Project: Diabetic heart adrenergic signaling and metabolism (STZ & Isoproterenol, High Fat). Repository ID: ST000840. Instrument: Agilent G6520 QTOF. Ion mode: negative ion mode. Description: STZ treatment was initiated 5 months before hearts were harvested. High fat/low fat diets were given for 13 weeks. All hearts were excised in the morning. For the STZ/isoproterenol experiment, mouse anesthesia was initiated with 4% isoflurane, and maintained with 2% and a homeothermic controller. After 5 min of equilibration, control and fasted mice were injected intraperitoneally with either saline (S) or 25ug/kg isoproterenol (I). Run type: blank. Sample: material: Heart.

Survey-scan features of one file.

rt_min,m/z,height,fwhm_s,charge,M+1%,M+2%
9.43,566.778,1.7e3,9,-,-,-
9.43,902.494,1.6e3,15,-,-,-
9.43,854.495,1.6e3,6,-,-,-
9.43,732.608,1.5e3,8,-,-,-
9.45,716.531,2.2e3,17,-,-,-
9.45,576.701,2.1e3,9,-,-,-
9.45,152.928,1.9e3,15,-,-,-
9.45,450.787,1.7e3,28,-,-,-
9.45,290.836,1.6e3,33,-,-,-
9.45,610.708,1.5e3,12,-,-,-
9.45,404.786,1.5e3,50,-,-,-
9.46,320.872,2.8e3,30,-,-,-
9.46,520.703,2.7e3,43,-,-,-
9.46,482.697,2.6e3,8,-,-,-
9.46,462.745,2.3e3,67,-,-,-
9.46,344.828,2.2e3,65,-,-,-
9.46,694.589,2.0e3,10,-,-,-
9.46,754.540,1.9e3,10,-,-,-
9.46,766.507,1.9e3,11,-,-,-
9.46,750.579,1.7e3,15,-,-,-
9.46,436.839,1.7e3,6,-,-,-
9.46,404.870,1.6e3,8,-,-,-
9.46,602.677,1.6e3,7,-,-,-
9.46,936.431,1.6e3,10,-,-,-
9.46,484.781,1.6e3,24,-,-,-
9.46,428.905,1.5e3,9,-,-,-
9.48,238.873,3.2e3,97,-,-,-
9.48,536.669,2.8e3,56,-,-,-
9.48,768.504,2.2e3,15,-,-,-
9.48,878.465,2.1e3,11,-,-,-
9.48,528.691,2.0e3,12,-,-,-
9.48,904.490,1.7e3,5,-,-,-
9.48,869.538,1.5e3,14,-,-,-
9.48,720.661,1.5e3,6,-,-,-
9.50,588.630,3.4e3,10,-,-,-
9.50,714.540,2.5e3,19,-,-,-
9.50,832.447,2.4e3,11,-,-,-
9.50,402.788,2.3e3,71,-,-,-
9.50,392.907,2.2e3,8,-,-,-
9.50,566.703,1.8e3,19,-,-,-
